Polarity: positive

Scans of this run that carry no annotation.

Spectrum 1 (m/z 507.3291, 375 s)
89.0580 ... 14 | 147.1181 ... 13 | 155.1039 ... 16 | 165.1265 ... 13 | 177.1182 ... 15 | 184.0712 ... 16 | 203.0075 ... 12 | 261.0416 ... 14 | 307.2610 ... 30 | 315.2179 ... 15
317.2001 ... 13 | 409.2271 ... 14 | 421.2161 ... 19 | 455.3480 ... 16 | 488.3530 ... 14 | 499.5856 ... 13 | 505.3116 ... 49 | 507.3288 ... 999

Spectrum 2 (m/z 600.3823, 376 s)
89.0584 ... 76 | 133.0865 ... 70 | 144.0749 ... 23 | 177.1125 ... 35 | 199.1283 ... 29 | 215.1227 ... 29 | 221.1395 ... 38 | 254.1414 ... 26 | 307.2608 ... 36 | 567.3721 ... 24
589.3937 ... 56 | 589.8842 ... 27 | 590.3993 ... 23 | 596.3917 ... 31 | 597.3698 ... 167 | 597.9021 ... 128 | 598.4031 ... 149 | 600.3755 ... 999

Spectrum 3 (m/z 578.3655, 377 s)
89.0583 ... 62 | 133.0860 ... 114 | 177.1146 ... 70 | 188.1021 ... 45 | 199.1304 ... 30 | 257.2462 ... 33 | 276.1603 ... 27 | 294.2014 ... 28 | 316.2281 ... 32 | 338.2395 ... 27
567.3694 ... 44 | 567.8707 ... 68 | 575.3571 ... 122 | 575.4061 ... 119 | 575.8834 ... 132 | 576.3669 ... 70 | 576.3925 ... 99 | 578.3638 ... 999

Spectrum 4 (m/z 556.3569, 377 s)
89.0588 ... 93 | 133.0847 ... 126 | 155.0962 ... 37 | 166.0911 ... 28 | 169.1931 ... 22 | 177.1120 ... 69 | 199.1259 ... 44 | 210.1143 ... 23 | 221.1389 ... 31 | 232.1303 ... 24
243.1518 ... 22 | 307.2589 ... 22 | 545.3586 ... 55 | 545.8663 ... 43 | 553.3415 ... 176 | 553.8699 ... 94 | 554.3668 ... 66 | 556.3508 ... 999

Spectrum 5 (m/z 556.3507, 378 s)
89.0575 ... 78 | 133.0852 ... 81 | 155.0990 ... 31 | 166.0909 ... 25 | 177.1135 ... 49 | 199.1255 ... 18 | 210.1173 ... 18 | 221.1396 ... 20 | 232.1292 ... 33 | 254.1445 ... 36
272.1995 ... 32 | 272.6974 ... 17 | 545.3572 ... 50 | 545.8610 ... 60 | 553.3414 ... 111 | 553.8702 ... 80 | 554.3737 ... 113 | 556.3513 ... 999

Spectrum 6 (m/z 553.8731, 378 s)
87.0423 ... 105 | 89.0586 ... 402 | 133.0841 ... 228 | 166.0905 ... 137 | 177.1135 ... 283 | 213.2164 ... 83 | 221.1373 ... 127 | 232.1284 ... 117 | 233.0714 ... 133 | 276.1564 ... 90
298.1690 ... 95 | 461.2660 ... 112 | 528.2906 ... 118 | 545.3611 ... 306 | 545.8670 ... 215 | 551.3554 ... 999 | 552.3591 ... 287 | 553.8746 ... 415

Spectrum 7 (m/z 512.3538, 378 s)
89.0583 ... 999 | 111.1159 ... 144 | 133.0854 ... 737 | 144.0781 ... 168 | 166.0909 ... 154 | 177.1113 ... 440 | 188.1007 ... 181 | 199.1259 ... 153 | 210.1193 ... 202 | 221.1367 ... 188
254.1434 ... 164 | 333.1913 ... 138 | 417.2418 ... 159 | 501.3326 ... 393 | 501.8291 ... 143 | 509.3235 ... 499 | 509.8205 ... 424 | 510.3202 ... 309

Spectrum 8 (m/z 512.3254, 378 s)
89.0584 ... 94 | 133.0851 ... 110 | 155.0999 ... 30 | 166.0908 ... 42 | 177.1124 ... 72 | 188.1030 ... 36 | 199.1249 ... 26 | 221.1407 ... 21 | 232.1291 ... 21 | 254.1420 ... 28
417.2449 ... 33 | 501.3320 ... 58 | 501.8346 ... 35 | 509.3137 ... 99 | 509.8161 ... 68 | 510.3166 ... 36 | 510.3436 ... 39 | 512.3243 ... 999

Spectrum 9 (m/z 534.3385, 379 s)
89.0580 ... 110 | 133.0865 ... 90 | 166.0912 ... 63 | 177.1137 ... 71 | 188.1000 ... 53 | 210.1133 ... 60 | 221.1410 ... 42 | 232.1286 ... 47 | 289.1665 ... 39 | 323.2543 ... 35
523.3442 ... 41 | 523.8506 ... 83 | 524.3062 ... 42 | 531.3331 ... 116 | 531.3889 ... 319 | 531.8267 ... 115 | 532.3723 ... 123 | 534.3380 ... 999

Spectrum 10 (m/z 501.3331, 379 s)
85.0979 ... 183 | 89.0581 ... 999 | 97.1011 ... 199 | 102.0671 ... 153 | 111.1149 ... 165 | 133.0848 ... 577 | 144.0739 ... 203 | 177.1134 ... 235 | 188.1007 ... 414 | 210.1184 ... 334
221.1365 ... 300 | 377.2197 ... 157 | 406.2501 ... 203 | 476.2719 ... 209 | 477.2776 ... 175 | 484.2757 ... 151 | 498.3605 ... 229 | 499.3582 ... 352

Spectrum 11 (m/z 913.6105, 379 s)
89.0571 ... 13 | 133.0855 ... 14 | 909.5566 ... 6 | 909.6620 ... 41 | 910.5254 ... 5 | 910.6617 ... 20 | 911.4919 ... 5 | 913.6094 ... 999

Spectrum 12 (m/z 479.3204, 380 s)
85.0993 ... 503 | 89.0584 ... 999 | 102.0668 ... 269 | 133.0854 ... 721 | 144.0774 ... 232 | 155.0989 ... 320 | 166.0912 ... 596 | 169.1842 ... 174 | 177.1107 ... 417 | 188.0989 ... 278
210.1182 ... 185 | 221.1402 ... 253 | 232.1276 ... 329 | 250.1877 ... 176 | 377.2145 ... 183 | 384.2340 ... 206 | 476.7819 ... 408 | 477.2987 ... 262

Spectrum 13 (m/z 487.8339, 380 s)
80.0530 ... 306 | 83.0834 ... 277 | 89.0580 ... 791 | 133.0843 ... 999 | 144.0771 ... 299 | 146.0920 ... 243 | 166.0936 ... 233 | 177.1139 ... 530 | 188.1049 ... 410 | 210.1142 ... 290
323.2616 ... 303 | 377.2187 ... 293 | 395.2286 ... 508 | 476.8392 ... 277 | 479.3179 ... 766 | 479.8242 ... 337 | 481.2610 ... 255 | 485.3238 ... 252

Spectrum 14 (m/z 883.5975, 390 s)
184.0670 ... 15 | 351.2516 ... 13 | 372.2024 ... 9 | 508.1855 ... 9 | 555.3284 ... 10 | 856.3712 ... 10 | 877.9970 ... 10 | 879.5132 ... 14 | 879.6541 ... 46 | 880.4490 ... 10
880.5502 ... 22 | 880.6536 ... 39 | 881.4829 ... 12 | 881.5328 ... 15 | 881.5856 ... 25 | 881.9772 ... 9 | 882.0469 ... 12 | 883.5980 ... 999

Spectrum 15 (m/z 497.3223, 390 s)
85.0987 ... 63 | 89.0565 ... 204 | 113.1333 ... 26 | 133.0889 ... 66 | 134.0894 ... 37 | 155.0975 ... 26 | 177.1120 ... 117 | 178.1129 ... 25 | 217.1230 ... 28 | 221.1386 ... 33
257.2474 ... 36 | 333.1912 ... 41 | 481.2662 ... 85 | 494.3133 ... 92 | 494.8045 ... 124 | 495.3386 ... 223 | 495.8196 ... 35 | 497.3203 ... 999

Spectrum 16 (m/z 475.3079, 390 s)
85.0918 ... 34 | 89.0579 ... 165 | 124.0787 ... 41 | 133.0853 ... 147 | 177.1126 ... 153 | 188.1055 ... 44 | 221.1393 ... 76 | 323.2421 ... 40 | 325.2805 ... 35 | 437.2304 ... 47
450.2789 ... 60 | 450.7865 ... 34 | 454.2617 ... 39 | 464.3092 ... 93 | 472.2923 ... 148 | 472.8000 ... 51 | 473.3463 ... 824 | 475.3065 ... 999

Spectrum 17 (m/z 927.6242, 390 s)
133.0875 ... 16 | 225.1095 ... 11 | 227.1267 ... 13 | 265.1733 ... 11 | 414.1933 ... 11 | 488.6768 ... 11 | 543.2375 ... 11 | 653.4335 ... 10 | 922.9860 ... 16 | 923.4843 ... 10
923.5959 ... 31 | 923.6713 ... 27 | 924.5498 ... 12 | 924.6875 ... 16 | 925.5598 ... 15 | 925.5963 ... 11 | 926.0283 ... 13 | 927.6232 ... 999

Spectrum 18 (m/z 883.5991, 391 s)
173.1316 ... 9 | 184.0742 ... 8 | 227.1199 ... 11 | 351.2558 ... 9 | 452.3740 ... 9 | 527.2409 ... 10 | 539.3583 ... 8 | 702.3937 ... 8 | 879.6434 ... 57 | 880.0944 ... 11
880.5361 ... 17 | 880.5800 ... 17 | 880.6462 ... 32 | 881.5140 ... 13 | 881.5811 ... 20 | 881.6375 ... 9 | 881.6793 ... 10 | 883.5994 ... 999

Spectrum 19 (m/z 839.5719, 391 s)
99.1178 ... 8 | 128.0878 ... 8 | 159.0870 ... 8 | 184.0717 ... 27 | 215.1335 ... 11 | 251.1507 ... 9 | 337.1005 ... 9 | 478.2560 ... 10 | 537.3593 ... 10 | 835.5154 ... 13
835.5465 ... 17 | 835.6286 ... 30 | 836.5324 ... 12 | 836.6237 ... 26 | 837.4938 ... 11 | 837.5508 ... 12 | 837.5910 ... 15 | 839.5724 ... 999

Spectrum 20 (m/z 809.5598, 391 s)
85.0976 ... 13 | 89.0564 ... 15 | 125.0055 ... 21 | 131.0859 ... 12 | 184.0741 ... 205 | 264.2661 ... 16 | 307.2698 ... 18 | 373.1945 ... 12 | 805.5280 ... 125 | 805.5990 ... 16
806.0054 ... 13 | 806.4277 ... 21 | 806.5345 ... 62 | 806.5984 ... 24 | 807.4397 ... 15 | 807.5444 ... 55 | 807.9751 ... 13 | 809.5623 ... 999

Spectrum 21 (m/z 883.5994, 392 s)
89.0606 ... 17 | 169.1245 ... 8 | 269.1378 ... 8 | 303.1829 ... 8 | 351.2530 ... 10 | 371.2100 ... 9 | 406.2765 ... 7 | 569.3495 ... 7 | 585.2245 ... 7 | 592.3536 ... 9
842.4995 ... 9 | 872.5015 ... 8 | 879.6431 ... 39 | 880.5923 ... 13 | 880.6498 ... 33 | 881.5619 ... 17 | 881.6391 ... 10 | 883.5986 ... 999

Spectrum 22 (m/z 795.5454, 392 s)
89.0613 ... 19 | 109.0620 ... 11 | 155.1047 ... 12 | 184.0701 ... 10 | 258.2597 ... 9 | 313.2793 ... 12 | 373.1941 ... 9 | 791.4835 ... 13 | 791.5844 ... 18 | 791.6371 ... 13
792.4854 ... 13 | 792.5559 ... 11 | 792.6010 ... 13 | 792.6445 ... 10 | 793.4813 ... 26 | 793.5544 ... 13 | 793.9995 ... 10 | 795.5459 ... 999

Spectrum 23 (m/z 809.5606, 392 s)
99.1158 ... 11 | 135.1120 ... 15 | 184.0730 ... 176 | 185.0755 ... 24 | 239.1611 ... 12 | 305.2570 ... 11 | 349.1491 ... 11 | 790.4882 ... 11 | 805.5375 ... 35 | 805.5966 ... 24
806.0248 ... 19 | 806.5294 ... 16 | 806.6138 ... 18 | 806.9573 ... 11 | 807.4835 ... 13 | 807.5272 ... 37 | 807.9666 ... 11 | 809.5594 ... 999

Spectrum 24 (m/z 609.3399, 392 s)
83.0855 ... 17 | 89.0586 ... 99 | 105.0687 ... 31 | 109.1000 ... 18 | 133.0848 ... 67 | 155.1009 ... 26 | 177.1122 ... 65 | 221.1377 ... 28 | 227.2007 ... 24 | 249.0410 ... 17
271.2679 ... 17 | 307.2595 ... 24 | 325.2718 ... 30 | 605.9030 ... 19 | 606.3817 ... 37 | 606.4227 ... 22 | 607.3835 ... 340 | 609.3403 ... 999

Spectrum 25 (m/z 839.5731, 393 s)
125.0917 ... 5 | 131.0870 ... 6 | 133.0860 ... 13 | 184.0723 ... 9 | 191.1412 ... 5 | 475.2952 ... 6 | 583.1063 ... 5 | 835.5257 ... 14 | 835.6218 ... 28 | 836.4589 ... 6
836.5322 ... 8 | 836.6191 ... 20 | 837.3594 ... 6 | 837.4897 ... 6 | 837.5850 ... 5 | 837.6305 ... 7 | 838.0167 ... 6 | 839.5725 ... 999

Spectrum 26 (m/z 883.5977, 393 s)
199.1314 ... 10 | 215.1241 ... 10 | 216.1333 ... 7 | 252.0405 ... 7 | 354.9656 ... 8 | 365.1430 ... 10 | 481.3796 ... 7 | 816.3571 ... 8 | 847.5483 ... 7 | 879.5545 ... 7
879.6476 ... 28 | 880.0604 ... 10 | 880.5175 ... 10 | 880.5792 ... 13 | 880.6425 ... 12 | 881.5300 ... 10 | 881.5620 ... 9 | 883.5989 ... 999

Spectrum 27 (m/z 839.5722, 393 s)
89.0582 ... 10 | 133.0876 ... 11 | 153.1265 ... 6 | 177.1130 ... 8 | 184.0745 ... 18 | 478.8828 ... 6 | 835.4952 ... 6 | 835.5434 ... 10 | 835.6232 ... 26 | 836.0215 ... 11
836.4570 ... 6 | 836.4907 ... 7 | 836.5411 ... 8 | 836.6183 ... 18 | 837.4379 ... 6 | 837.6362 ... 6 | 838.0214 ... 6 | 839.5718 ... 999

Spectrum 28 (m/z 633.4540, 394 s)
89.0573 ... 58 | 133.0839 ... 36 | 177.1119 ... 27 | 182.0604 ... 16 | 283.1616 ... 17 | 307.2677 ... 15 | 323.1984 ... 20 | 327.1623 ... 14 | 375.1962 ... 14 | 383.1856 ... 52
625.4136 ... 15 | 629.4146 ... 31 | 629.8952 ... 86 | 630.4240 ... 396 | 630.4955 ... 21 | 630.8746 ... 21 | 631.4282 ... 173 | 633.4540 ... 999

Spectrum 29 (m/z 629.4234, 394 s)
85.1002 ... 45 | 89.0583 ... 43 | 97.1025 ... 22 | 131.0665 ... 20 | 133.0859 ... 48 | 177.1086 ... 45 | 257.2467 ... 48 | 279.2079 ... 21 | 293.0698 ... 19 | 307.2660 ... 32
608.3499 ... 69 | 611.4708 ... 53 | 626.3813 ... 74 | 626.4667 ... 23 | 626.9252 ... 20 | 627.3920 ... 51 | 627.8843 ... 22 | 629.4219 ... 999

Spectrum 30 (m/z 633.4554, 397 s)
89.0582 ... 9 | 99.1163 ... 11 | 133.0921 ... 10 | 177.1115 ... 10 | 221.1485 ... 9 | 414.2334 ... 8 | 435.2440 ... 7 | 522.2560 ... 7 | 608.3570 ... 10 | 608.8521 ... 12
625.3755 ... 7 | 630.4269 ... 24 | 630.5074 ... 11 | 630.8469 ... 8 | 630.8812 ... 18 | 631.3438 ... 15 | 631.4424 ... 24 | 633.4548 ... 999
